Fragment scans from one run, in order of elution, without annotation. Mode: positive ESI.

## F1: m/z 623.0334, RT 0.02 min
#mass,Intensity
289.9437,11
291.9396,5
329.9551,5
331.9525,13
351.9616,10
373.9679,6
391.9692,5
393.9698,24
413.9764,15
415.9696,15
455.9889,21
457.9843,10
475.9956,24
477.9893,42
540.0049,100
541.0096,14
558.0148,34
623.0311,95

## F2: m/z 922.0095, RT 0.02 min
#mass,Intensity
677.9472,4
922.0139,100

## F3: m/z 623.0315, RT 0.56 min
#mass,Intensity
287.9457,5
289.9440,6
291.9387,6
331.9541,11
351.9618,9
353.9568,7
393.9681,22
413.9738,14
415.9725,16
455.9858,20
457.9725,7
475.9944,23
477.9884,43
478.9847,7
540.0056,100
541.0123,14
558.0166,31
623.0319,90

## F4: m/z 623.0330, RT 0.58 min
#mass,Intensity
269.9357,7
289.9425,7
329.9579,7
331.9510,10
351.9629,8
353.9576,7
393.9709,22
413.9762,18
415.9696,18
455.9864,25
457.9823,8
475.9925,27
477.9908,46
478.9940,7
540.0065,100
541.0045,13
558.0173,40
623.0322,98

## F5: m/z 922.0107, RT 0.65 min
#mass,Intensity
132.0702,5
138.0267,5
159.0307,5
211.0375,5
279.9963,6
343.1313,5
376.1743,6
413.1778,5
456.1255,5
506.1021,5
698.0972,5
922.0089,100

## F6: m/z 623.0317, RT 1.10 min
#mass,Intensity
269.9413,5
287.9481,6
289.9425,8
331.9541,13
351.9597,9
353.9557,6
393.9690,24
413.9777,17
415.9720,18
455.9898,18
457.9836,6
475.9931,22
477.9892,44
540.0067,100
541.0100,12
558.0185,34
559.0256,5
623.0332,92

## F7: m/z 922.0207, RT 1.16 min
#mass,Intensity
598.9059,6
677.9669,6
698.8023,5
922.0161,100

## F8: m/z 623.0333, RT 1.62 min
#mass,Intensity
269.9362,6
287.9474,6
289.9405,10
331.9545,14
351.9625,13
353.9561,6
393.9691,24
395.9620,6
413.9772,16
415.9725,14
455.9875,24
457.9863,7
475.9907,25
477.9883,41
540.0063,100
541.0073,12
558.0168,34
623.0327,81

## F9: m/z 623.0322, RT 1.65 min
#mass,Intensity
125.9932,5
269.9355,6
289.9428,9
329.9586,5
331.9545,14
351.9607,12
353.9572,5
393.9686,25
413.9741,15
415.9729,14
455.9849,23
457.9821,8
475.9933,27
477.9891,39
540.0068,100
541.0089,15
558.0154,33
623.0326,86

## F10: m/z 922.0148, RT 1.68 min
#mass,Intensity
228.0593,4
790.0022,5
922.0083,100

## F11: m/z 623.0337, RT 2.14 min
#mass,Intensity
289.9443,7
291.9367,5
331.9545,14
333.9512,5
351.9601,10
353.9536,6
393.9712,25
413.9776,16
415.9745,15
455.9905,20
457.9885,8
475.9939,25
477.9888,37
478.9845,6
540.0063,100
541.0110,11
558.0155,34
623.0317,81

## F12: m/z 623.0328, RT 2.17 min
#mass,Intensity
125.9932,6
289.9408,8
291.9384,6
292.9244,5
331.9511,12
351.9590,10
393.9707,25
413.9772,17
415.9731,16
455.9908,21
457.9858,8
475.9909,27
477.9905,40
478.9901,7
540.0046,100
541.0130,14
558.0170,31
623.0304,92

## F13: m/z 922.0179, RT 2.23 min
#mass,Intensity
204.8757,5
412.0789,4
472.0670,4
476.5654,4
565.9736,4
655.0952,4
814.7201,5
922.0161,100

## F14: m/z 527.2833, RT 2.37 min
#mass,Intensity
116.0730,8
127.0930,7
143.0833,22
155.0824,24
167.1191,6
171.0753,15
177.0300,6
187.1081,100
188.1107,10
244.0790,6
244.1309,30
285.0847,5
286.1409,9
323.1762,8
325.1572,8
357.1723,43
358.1694,11
359.1822,8

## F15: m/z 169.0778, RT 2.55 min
#mass,Intensity
115.0565,15
116.0578,4
142.0414,2
142.0629,4
143.0712,2
167.0561,2
169.0754,100

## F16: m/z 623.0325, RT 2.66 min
#mass,Intensity
287.9504,5
289.9448,8
331.9516,13
351.9600,9
353.9597,5
393.9685,24
395.9649,6
413.9759,17
415.9729,15
455.9869,23
457.9819,9
475.9954,24
477.9890,41
478.9829,5
540.0048,100
541.0092,14
558.0174,37
623.0323,99

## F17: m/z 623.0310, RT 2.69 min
#mass,Intensity
287.9390,4
289.9433,6
329.9573,5
331.9556,8
351.9586,7
393.9675,18
395.9684,5
413.9771,13
415.9711,15
455.9885,22
457.9926,4
475.9930,20
477.9893,36
478.9748,5
540.0060,100
541.0114,8
558.0142,29
623.0317,96

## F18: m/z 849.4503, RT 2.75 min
#mass,Intensity
127.0864,17
226.1644,14
254.1304,9
268.1226,11
272.1608,9
325.1487,20
339.2022,19
422.1985,10
493.2807,14
521.2751,42
525.2907,11
526.3000,8
578.2999,28
579.3021,12
582.3146,9
695.3790,14
792.4373,8
849.4424,100

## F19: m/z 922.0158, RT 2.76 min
#mass,Intensity
130.0932,3
299.1095,3
301.0685,14
302.0776,4
303.0727,4
368.2238,4
369.1194,7
431.2357,5
444.2151,4
448.1104,6
461.1711,4
518.1467,4
550.0513,4
622.0473,4
685.1544,4
918.4492,4
920.4208,3
922.0212,100

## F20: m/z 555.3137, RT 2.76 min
#mass,Intensity
143.0833,12
155.0803,14
171.0764,16
187.1105,19
204.0393,6
205.0666,6
215.0952,10
215.1395,100
216.1040,6
240.1020,6
240.1324,6
268.1011,6
272.1597,13
285.1797,6
385.2007,46
386.2155,8
553.2331,6
555.3116,6

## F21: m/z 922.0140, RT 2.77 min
#mass,Intensity
176.9614,5
284.1158,5
300.0895,6
300.1844,6
301.0308,5
301.0745,22
302.0875,6
357.1562,7
435.2065,5
467.2003,5
477.1209,5
483.1935,6
501.8178,5
507.2036,7
508.1826,5
521.2256,5
577.2983,5
922.0100,100

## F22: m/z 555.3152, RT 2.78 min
#mass,Intensity
143.0710,5
155.0826,12
169.1401,5
171.0784,20
171.1152,5
173.0930,5
187.1094,6
215.1381,100
216.1369,7
268.1255,9
272.1544,18
279.1281,4
286.1399,4
338.1194,4
385.2089,34
386.1710,5
386.2029,10
439.2017,4

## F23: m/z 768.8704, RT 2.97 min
#mass,Intensity
120.0789,12
143.0809,11
147.0855,7
149.0926,8
171.0784,17
189.0853,11
204.0927,7
317.1436,100
318.1474,27
325.1521,15
399.1872,6
406.1444,6
415.2056,8
425.2021,7
472.2186,6
536.7501,6
731.3368,8
767.3551,8

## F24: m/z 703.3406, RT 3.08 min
#mass,Intensity
155.0581,7
183.1155,13
189.0868,7
197.1034,8
279.1458,6
285.1033,6
351.2380,8
354.1872,8
379.2320,7
382.1088,7
401.1305,7
437.2539,6
449.2214,6
570.2582,6
644.0142,100
645.0155,11
659.2806,6
684.3125,7

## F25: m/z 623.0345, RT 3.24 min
#mass,Intensity
287.9482,6
289.9448,7
291.9388,6
331.9486,11
333.9513,5
351.9615,10
353.9543,6
393.9706,23
413.9779,15
415.9716,15
455.9863,17
457.9840,6
475.9920,24
477.9903,34
540.0054,100
541.0074,12
558.0152,33
623.0327,82

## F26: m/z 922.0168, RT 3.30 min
#mass,Intensity
179.1060,93
186.0779,86
204.0765,62
211.1081,74
272.1240,100
280.1335,70
321.1315,73
417.1240,72
458.2033,61
465.2067,79
470.2577,68
487.2235,87
500.2177,98
510.2265,100
537.1848,62
658.1869,78
677.2618,79

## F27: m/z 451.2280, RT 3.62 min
#mass,Intensity
103.0576,8
109.0684,7
145.1026,9
146.0578,7
166.1210,9
171.0983,8
176.0744,9
187.0593,7
196.0859,10
269.1358,8
288.1683,10
318.8261,7
339.1256,7
372.2355,10
432.2591,7
434.2282,8
449.2103,25
451.2273,100

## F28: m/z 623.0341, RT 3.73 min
#mass,Intensity
287.9489,5
289.9428,8
290.9256,5
311.9477,5
331.9526,14
351.9641,11
393.9695,27
413.9741,18
415.9727,18
455.9906,22
457.9789,6
475.9922,25
477.9898,43
478.9894,5
540.0047,100
541.0137,13
558.0192,35
623.0322,97

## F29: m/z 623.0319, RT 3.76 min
#mass,Intensity
269.9388,6
289.9441,7
291.9399,5
292.9238,6
331.9549,14
351.9572,12
353.9585,7
393.9710,22
413.9760,15
415.9756,15
455.9872,24
457.9880,7
475.9957,27
477.9883,43
540.0061,100
541.0134,13
558.0160,31
623.0317,86

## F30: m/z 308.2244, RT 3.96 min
#mass,Intensity
95.0696,8
104.0521,10
123.0682,11
162.1392,11
178.1197,8
179.1118,9
187.1153,9
192.1440,9
195.0601,9
246.1026,7
262.1950,10
262.2326,14
264.0795,7
274.1340,7
290.1573,25
290.2112,100
291.2056,17
293.2356,8

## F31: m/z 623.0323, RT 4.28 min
#mass,Intensity
289.9394,8
290.9282,6
291.9382,7
331.9557,15
351.9584,11
353.9566,6
393.9718,26
413.9746,14
415.9738,18
455.9869,22
457.9819,8
475.9934,28
477.9899,38
478.9907,7
540.0049,100
541.0114,12
558.0182,43
623.0310,94

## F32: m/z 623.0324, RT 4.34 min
#mass,Intensity
287.9413,5
289.9419,7
311.9471,4
331.9539,13
351.9599,8
393.9722,21
413.9720,13
415.9708,12
455.9861,19
457.9838,8
475.9928,23
477.9886,38
478.9862,6
540.0069,100
541.0057,10
558.0161,35
559.0187,6
623.0323,85

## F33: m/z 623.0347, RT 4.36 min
#mass,Intensity
289.9431,8
290.9255,6
329.9621,5
331.9509,11
351.9636,10
373.9661,6
393.9702,23
413.9756,19
415.9737,16
455.9865,22
457.9823,7
475.9934,23
477.9888,43
478.9955,8
540.0067,100
541.0095,9
558.0209,31
623.0315,83

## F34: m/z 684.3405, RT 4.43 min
#mass,Intensity
148.0049,35
353.2292,92
354.2306,22
355.2331,6
361.2539,4
464.2772,7
465.2887,4
466.2851,9
486.2656,100
487.2669,31
488.2643,12
504.2742,38
505.2823,12
522.2852,12
666.3243,4

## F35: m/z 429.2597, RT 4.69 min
#mass,Intensity
135.1104,4
137.0567,4
159.1169,5
166.0913,7
189.1289,4
212.1590,6
213.1296,5
214.1459,4
225.0876,4
228.1867,4
301.1353,7
325.1750,4
337.2462,6
340.2059,4
410.2284,4
427.1876,5
427.2305,8
429.2556,100

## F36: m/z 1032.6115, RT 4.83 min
#mass,Intensity
464.2820,100
465.2871,30
466.2833,8
482.2893,25
483.2933,9
500.3038,25
501.3051,9

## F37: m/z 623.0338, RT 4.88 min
#mass,Intensity
269.9362,6
289.9446,10
290.9318,6
331.9515,12
351.9619,12
393.9692,23
413.9757,16
415.9692,19
455.9880,21
457.9861,6
475.9924,23
477.9882,41
478.9867,6
540.0057,100
541.0125,12
558.0174,37
559.0175,6
623.0341,83

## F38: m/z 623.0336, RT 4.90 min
#mass,Intensity
269.9388,6
287.9428,6
290.9276,6
331.9533,14
351.9605,6
393.9717,23
395.9682,6
413.9745,16
415.9706,17
455.9872,22
475.9934,28
477.9891,43
478.9856,6
539.9107,7
540.0073,100
541.0069,13
558.0136,35
623.0344,97

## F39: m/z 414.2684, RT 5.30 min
#mass,Intensity
109.0990,22
115.0565,22
115.0839,36
117.0417,28
149.0620,26
149.0964,25
151.1050,23
187.1107,24
189.0801,25
227.0616,23
231.1531,29
277.1317,29
327.0833,26
352.2250,22
394.2150,27
411.3555,23
412.2674,29
414.2650,100

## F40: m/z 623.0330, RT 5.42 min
#mass,Intensity
269.9390,6
289.9439,6
290.9301,5
322.2715,7
331.9543,14
351.9590,12
373.9633,7
393.9707,29
413.9751,15
415.9740,19
455.9875,22
457.9864,9
475.9937,23
477.9871,44
540.0059,100
541.0049,12
558.0138,32
623.0311,95

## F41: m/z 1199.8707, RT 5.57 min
#mass,Intensity
415.2800,100
416.2833,27
433.2906,28
434.2945,7
807.5747,4

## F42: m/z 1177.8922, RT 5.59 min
#mass,Intensity
339.2689,4
357.2786,100
358.2803,27
359.2847,4
375.2883,11

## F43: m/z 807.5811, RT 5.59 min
#mass,Intensity
357.2801,10
358.2753,8
383.2799,21
384.2795,6
415.2812,100
416.2290,6
416.2843,25
417.2843,5
433.2918,26
434.2944,11
445.2953,4

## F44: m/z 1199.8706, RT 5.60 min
#mass,Intensity
415.2816,100
416.2338,5
416.2814,25
417.2868,6
433.2933,28
434.2871,8
445.2601,4
807.5500,6
808.5735,5

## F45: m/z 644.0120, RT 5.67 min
#mass,Intensity
149.1324,6
161.1293,7
163.1497,6
195.1409,9
201.1669,10
209.1555,5
215.1746,7
247.1738,8
337.2563,5
339.2391,6
355.2660,6
357.2743,100
358.2430,10
358.2805,21
371.1736,9
415.2687,7
437.2594,12
644.0085,11

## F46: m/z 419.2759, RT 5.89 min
#mass,Intensity
95.0884,4
109.0924,4
137.1064,3
165.1281,6
177.1309,4
185.1275,5
204.1092,5
211.1516,4
217.2007,4
228.0869,4
246.2326,4
249.1972,4
317.1720,11
318.1730,5
342.2415,4
355.2547,7
417.2327,6
419.2763,100

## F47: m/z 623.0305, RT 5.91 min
#mass,Intensity
184.0724,13
289.9426,10
311.9490,6
331.9564,14
333.9536,6
351.9586,9
353.9520,6
393.9708,24
413.9730,15
415.9728,14
455.9869,20
475.9968,30
477.9883,38
478.9931,7
540.0082,100
541.0105,14
558.0159,32
623.0334,86

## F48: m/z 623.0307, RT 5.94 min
#mass,Intensity
289.9434,11
331.9512,15
333.9474,7
351.9622,9
353.9554,6
373.9634,7
393.9713,29
395.9687,6
413.9708,14
415.9739,14
455.9858,23
457.9844,7
475.9899,27
477.9867,33
540.0054,100
541.0096,18
558.0134,30
623.0339,86

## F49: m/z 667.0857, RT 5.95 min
#mass,Intensity
135.0061,10
171.1199,6
183.0698,6
200.9550,5
234.1243,5
255.1332,6
291.2170,5
452.1522,6
539.9651,6
540.0011,14
621.9158,12
622.0326,100
623.0321,11

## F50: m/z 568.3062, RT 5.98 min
#mass,Intensity
109.0707,6
111.0455,7
133.0956,6
150.0945,6
162.0524,6
184.0750,11
194.1509,6
210.1096,6
222.1321,6
226.1168,6
226.9563,6
566.2836,6
566.4267,6
568.3093,100

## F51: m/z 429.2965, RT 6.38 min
#mass,Intensity
103.0585,3
120.0831,4
133.1030,4
149.1346,4
161.1369,7
175.1056,3
189.1138,6
199.2258,3
201.1680,5
203.1830,5
206.1135,3
215.1821,4
303.2400,4
338.2973,4
354.2423,4
373.2709,4
427.2291,4
429.2959,100

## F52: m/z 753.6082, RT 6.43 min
#mass,Intensity
135.1160,13
149.1334,14
163.1468,17
177.1662,12
184.0737,14
191.1792,8
195.1363,26
209.1564,16
217.1976,10
223.1667,12
235.1633,8
245.2305,9
249.1848,12
263.1991,20
341.2812,12
342.2878,8
359.2891,100
360.3002,32

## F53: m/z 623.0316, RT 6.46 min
#mass,Intensity
125.9935,6
289.9429,5
329.9583,6
331.9520,13
351.9599,8
373.9632,5
393.9715,25
413.9754,15
415.9715,16
455.9886,19
475.9950,23
477.9895,37
478.9872,4
539.8970,5
540.0044,100
541.0104,10
558.0120,32
623.0289,82

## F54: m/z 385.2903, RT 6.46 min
#mass,Intensity
105.0768,4
119.0829,7
137.0849,4
138.0894,5
139.1158,4
147.1207,4
148.0000,9
149.0926,6
159.1238,6
161.1347,4
163.0856,4
229.1497,5
243.2192,5
247.2489,6
327.0675,7
369.2801,6
371.2722,10
385.2886,100

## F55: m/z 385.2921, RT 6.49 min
#mass,Intensity
95.0891,7
131.0823,6
148.0026,12
157.1066,5
161.1345,6
171.1152,9
214.0037,5
215.1727,10
268.0959,5
301.1433,9
303.1537,5
303.1772,8
327.0660,9
329.2138,10
340.2689,5
382.3529,6
383.3287,10
385.2883,100

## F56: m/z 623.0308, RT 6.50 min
#mass,Intensity
287.9486,7
289.9463,8
309.2415,35
331.9539,15
351.9588,12
353.9495,8
373.9691,8
393.9701,24
413.9765,30
415.9741,22
455.9857,25
475.9922,24
477.9883,44
478.9863,8
540.0067,100
541.0101,14
558.0162,35
623.0298,100

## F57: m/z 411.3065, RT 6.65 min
#mass,Intensity
116.0744,26
127.0891,6
135.1197,5
167.1089,5
175.0860,6
184.0874,5
199.1180,6
329.2037,6
343.2199,6
351.2604,5
361.2794,5
369.1749,6
411.3053,100

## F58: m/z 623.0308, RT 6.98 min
#mass,Intensity
287.9504,8
289.9484,7
329.9569,7
331.9530,15
351.9566,12
353.9542,6
393.9687,31
395.9664,8
413.9772,19
415.9733,11
455.9888,20
457.9852,8
475.9951,26
477.9854,46
540.0050,100
541.0060,12
558.0136,32
623.0319,96

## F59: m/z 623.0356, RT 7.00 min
#mass,Intensity
125.9935,9
269.9408,6
289.9473,9
331.9524,17
349.9579,7
351.9582,9
393.9706,22
413.9796,14
415.9659,14
455.9465,6
455.9877,23
475.9868,29
477.9918,42
478.9863,7
540.0052,100
541.0099,14
558.0238,36
623.0320,82

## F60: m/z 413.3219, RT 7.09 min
#mass,Intensity
115.0366,4
146.1311,4
228.1550,4
331.2117,4
349.2812,4
353.2599,4
413.3226,100

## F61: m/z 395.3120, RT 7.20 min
#mass,Intensity
107.0785,4
184.0776,12
191.1075,3
195.0237,3
220.1429,4
220.1665,4
309.2512,4
309.2716,6
347.3052,3
362.3109,4
393.3234,4
395.3086,100

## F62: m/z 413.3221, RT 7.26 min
#mass,Intensity
107.0537,5
119.0845,5
130.9942,5
184.0762,10
228.2791,6
311.2115,5
333.2458,4
345.2273,6
346.3458,4
365.2420,4
413.3261,100

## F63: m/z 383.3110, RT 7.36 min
#mass,Intensity
107.0863,67
132.1060,40
137.0589,48
145.1040,43
156.0836,35
157.0988,100
159.1099,46
163.1165,34
185.1318,76
186.0812,39
197.1350,41
199.1396,71
214.0139,35
217.1608,39
225.1632,52
249.1767,81
253.2001,42
313.2171,50

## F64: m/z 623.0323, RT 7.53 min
#mass,Intensity
331.9494,10
351.9625,16
353.9584,9
373.9644,12
393.9721,30
413.9732,16
415.9680,22
455.9872,27
457.9856,9
475.9928,33
477.9848,40
478.9854,9
540.0037,100
541.0119,11
557.9459,8
558.0177,39
558.9993,8
623.0301,95

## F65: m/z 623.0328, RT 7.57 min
#mass,Intensity
289.9402,9
291.9297,6
311.9453,8
331.9448,15
351.9556,8
393.9726,27
413.9804,12
415.9665,14
455.9880,19
457.9863,8
475.9943,21
477.9923,33
478.9883,8
540.0057,100
541.0063,13
558.0212,23
620.5016,6
623.0304,89

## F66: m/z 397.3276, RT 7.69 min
#mass,Intensity
184.0805,6
239.1388,7
251.1731,5
258.2128,5
264.2701,10
327.2322,11
395.3275,5
397.3277,100

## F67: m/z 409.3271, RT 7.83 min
#mass,Intensity
128.1480,5
175.1361,6
178.1203,6
184.0806,9
211.0971,5
264.2720,22
341.2307,5
388.3713,5
409.3287,100

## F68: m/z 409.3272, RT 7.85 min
#mass,Intensity
132.9993,7
184.0735,27
264.2673,14
341.2372,5
362.2734,6
407.3032,5
409.3287,100

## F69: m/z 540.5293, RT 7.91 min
#mass,Intensity
154.0800,16
200.9529,28
212.2286,7
240.2709,7
256.2630,100
257.2637,21
264.2657,6
274.2733,10
283.2648,14
284.2359,7
284.2960,37
285.2894,11
311.2946,77
312.2904,16
492.4801,7
522.4996,15
537.3705,10
540.5298,58

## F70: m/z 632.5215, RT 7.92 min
#mass,Intensity
212.1343,4
226.9494,14
281.1640,4
282.2465,4
320.3044,4
327.2212,9
346.0872,4
393.2818,5
585.4562,4
630.4825,14
630.5885,8
632.5207,100

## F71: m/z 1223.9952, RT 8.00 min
#mass,Intensity
423.3211,100
424.3244,31
441.3326,33
442.3358,10
464.3484,6

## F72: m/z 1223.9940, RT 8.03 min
#mass,Intensity
423.3220,100
424.3268,28
441.3341,38
442.3320,13
464.3364,5
823.6643,5
824.6692,4

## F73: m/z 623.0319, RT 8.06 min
#mass,Intensity
204.9712,9
289.9471,8
293.2848,11
331.9578,15
351.9621,10
373.9638,6
393.9724,18
411.9846,7
413.9724,19
415.9744,13
455.9892,10
475.9940,18
477.9861,30
478.9738,6
540.0080,100
541.0139,11
558.0184,32
623.0336,82

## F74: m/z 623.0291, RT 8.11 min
#mass,Intensity
289.9439,10
291.9390,8
309.9548,8
311.9483,7
331.9581,14
351.9600,11
373.9670,7
393.9736,21
413.9795,21
415.9688,20
455.9779,17
475.9813,20
477.9812,39
539.9102,9
540.0060,100
540.9904,7
558.0175,35
623.0333,99

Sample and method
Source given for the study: animalia
MS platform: maXis
Preparation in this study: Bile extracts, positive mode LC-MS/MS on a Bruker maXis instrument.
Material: intestine
Method: positive mode LC-MS/MS, maXis
Study: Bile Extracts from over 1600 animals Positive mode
